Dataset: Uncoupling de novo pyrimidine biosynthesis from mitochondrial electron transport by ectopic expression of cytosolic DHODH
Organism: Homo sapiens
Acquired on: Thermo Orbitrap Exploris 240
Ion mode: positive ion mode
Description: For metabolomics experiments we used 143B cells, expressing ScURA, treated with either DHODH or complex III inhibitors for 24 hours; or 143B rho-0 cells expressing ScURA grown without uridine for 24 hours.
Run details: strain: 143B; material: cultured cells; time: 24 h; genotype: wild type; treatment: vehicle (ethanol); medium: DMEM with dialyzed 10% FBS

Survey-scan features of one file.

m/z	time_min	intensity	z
829.772	8.03	6.2e5	-
733.272	8.03	4.7e5	-
353.109	8.03	4.2e5	-
652.729	8.03	4.1e5	-
737.382	8.03	3.4e5	3
63.092	8.03	2.4e5	-
893.677	8.05	1.0e6	-
184.107	8.05	9.0e5	-
91.785	8.05	7.9e5	-
88.039	8.05	6.8e5	-
893.753	8.05	4.9e5	-
641.739	8.05	4.3e5	-
736.713	8.05	4.3e5	1
480.654	8.05	3.3e5	-
397.157	8.05	3.0e5	-
61.134	8.05	3.0e5	-
146.081	8.05	1.8e5	-
405.095	8.05	1.6e5	-
378.285	8.05	1.4e5	-
86.096	8.06	1.1e6	-
297.588	8.06	5.9e5	-
222.029	8.06	3.4e5	-
592.162	8.06	3.0e5	-
184.040	8.08	9.2e5	-
367.127	8.10	1.1e6	-
377.151	8.10	5.9e5	-
737.048	8.10	4.2e5	-
381.103	8.10	2.3e5	-
380.301	8.10	1.7e5	-
87.044	8.10	1.5e5	-
893.831	8.11	6.3e5	-
381.151	8.11	5.1e5	-
367.118	8.11	3.7e5	-
861.055	8.11	3.5e5	-
396.332	8.11	1.7e5	-
330.073	8.13	3.0e5	-
328.197	8.13	2.7e5	-
234.077	8.13	1.8e5	-
548.172	8.13	1.6e5	-
344.228	8.13	1.3e5	-
428.179	8.14	5.9e5	-
776.879	8.14	5.5e5	-
840.615	8.14	2.0e5	-
777.727	8.14	1.7e5	-
183.941	8.14	1.6e5	-
400.244	8.14	1.3e5	-
791.155	8.16	1.1e6	1
198.085	8.16	8.8e5	-
162.076	8.16	6.9e5	-
813.137	8.16	4.0e5	-
387.191	8.16	3.9e5	-
176.098	8.16	3.5e5	-
351.199	8.16	3.0e5	-
352.306	8.16	3.0e5	-
893.522	8.16	2.8e5	-
470.144	8.16	2.8e5	-
176.055	8.16	2.5e5	-
148.073	8.16	1.1e5	-
253.216	8.16	8.8e4	-
115.087	8.17	6.5e5	-
177.100	8.17	4.9e5	-
893.752	8.17	4.8e5	-
345.106	8.17	2.9e5	-
518.219	8.17	2.0e5	-
113.071	8.19	1.1e6	-
67.566	8.19	6.7e5	-
114.055	8.19	2.7e5	-
291.253	8.19	1.9e5	-
130.159	8.19	1.5e5	-
158.092	8.19	1.4e5	-
98.984	8.19	1.4e5	-
141.066	8.19	1.2e5	-
240.152	8.19	9.2e4	-
283.191	8.19	8.5e4	-
783.185	8.20	4.3e5	1
776.801	8.20	3.6e5	-
485.130	8.20	3.0e5	-
70.065	8.20	2.9e5	-
713.132	8.20	2.6e5	-
860.900	8.20	2.4e5	-
893.908	8.20	2.2e5	-
893.136	8.20	1.5e5	-
199.180	8.20	1.2e5	-
836.034	8.20	1.1e5	-
283.122	8.20	1.1e5	-
882.951	8.20	9.4e4	-
842.536	8.22	3.0e5	-
799.623	8.22	2.6e5	-
133.097	8.22	1.9e5	-
799.838	8.22	1.5e5	-
882.808	8.22	1.5e5	-
160.073	8.22	1.4e5	-
837.113	8.22	1.1e5	-
98.060	8.22	1.0e5	-
755.142	8.23	6.2e5	1
893.677	8.23	3.4e5	-
721.745	8.23	2.8e5	-
776.109	8.23	1.3e5	-
870.038	8.25	2.9e5	-
840.701	8.25	1.8e5	-
774.486	8.25	1.5e5	-
210.134	8.25	9.8e4	-
251.185	8.25	8.9e4	-
83.060	8.25	8.6e4	-
829.699	8.27	2.2e5	-
870.323	8.27	1.9e5	-
240.143	8.27	1.4e5	-
194.102	8.27	8.8e4	-
67.566	8.28	9.9e5	-
861.132	8.28	3.2e5	-
327.008	8.28	2.0e5	-
829.628	8.28	1.5e5	-
776.724	8.30	2.1e5	-
336.140	8.30	1.8e5	-
652.053	8.30	1.7e5	-
191.111	8.30	1.2e5	-
193.134	8.30	8.6e4	-
490.177	8.31	8.9e5	1
365.106	8.31	8.2e5	-
90.091	8.31	4.2e5	-
489.193	8.31	3.7e5	-
448.166	8.31	2.9e5	-
357.008	8.31	2.7e5	-
359.007	8.31	1.5e5	-
204.089	8.31	1.2e5	-
340.028	8.31	1.2e5	-
89.060	8.31	1.1e5	-
215.094	8.31	7.2e4	-
355.011	8.33	4.8e5	-
224.164	8.33	4.0e5	-
298.097	8.33	3.7e5	-
315.080	8.33	3.4e5	-
861.056	8.33	3.1e5	-
834.294	8.33	2.4e5	-
836.864	8.33	2.2e5	-
841.367	8.33	1.5e5	-
310.113	8.33	1.5e5	-
721.674	8.33	1.4e5	-
250.094	8.33	1.4e5	-
893.291	8.33	1.3e5	-
85.028	8.33	1.3e5	-
799.480	8.33	1.1e5	-
252.144	8.33	9.5e4	-
285.206	8.33	9.2e4	-
213.148	8.33	8.6e4	-
446.187	8.34	2.4e5	-
834.369	8.34	1.6e5	-
840.535	8.34	1.6e5	-
837.030	8.34	1.5e5	-
97.028	8.34	1.5e5	-
489.115	8.34	1.3e5	-
157.988	8.34	7.1e4	-
842.286	8.36	1.2e6	-
325.113	8.36	9.2e5	1
813.372	8.36	1.9e5	-
213.094	8.36	1.9e5	-
870.610	8.36	1.9e5	-
835.867	8.36	1.5e5	-
156.991	8.36	1.4e5	-
105.074	8.36	1.3e5	-
323.002	8.37	2.1e5	-
860.901	8.37	2.1e5	-
838.115	8.37	1.9e5	-
799.767	8.37	1.7e5	-
212.101	8.37	1.3e5	-
313.176	8.37	1.3e5	-
284.197	8.37	1.3e5	-
241.216	8.37	1.2e5	-
843.451	8.37	9.8e4	-
97.991	8.37	8.7e4	-
608.063	8.39	2.6e5	-
228.028	8.39	2.4e5	-
837.281	8.39	1.8e5	-
435.101	8.39	9.7e4	-
842.369	8.40	7.7e5	-
187.001	8.40	6.6e5	-
88.039	8.40	6.1e5	-
163.060	8.40	4.8e5	-
797.046	8.40	3.1e5	1
145.049	8.40	2.4e5	-
853.941	8.40	1.7e5	-
838.199	8.40	1.7e5	-
837.950	8.40	1.3e5	3
272.017	8.40	1.2e5	-
342.140	8.40	9.2e4	-
664.009	8.40	9.2e4	-
190.107	8.42	1.2e6	-
276.119	8.42	1.0e6	1
230.991	8.42	1.0e6	1
776.878	8.42	9.9e5	-
777.495	8.42	7.8e5	1
231.098	8.42	7.1e5	-
388.181	8.42	3.9e5	-
67.677	8.42	3.3e5	-
241.155	8.42	3.1e5	-
188.997	8.42	2.7e5	-
840.450	8.42	2.4e5	-
361.153	8.42	2.1e5	-
835.531	8.42	1.9e5	-
861.055	8.42	1.9e5	-
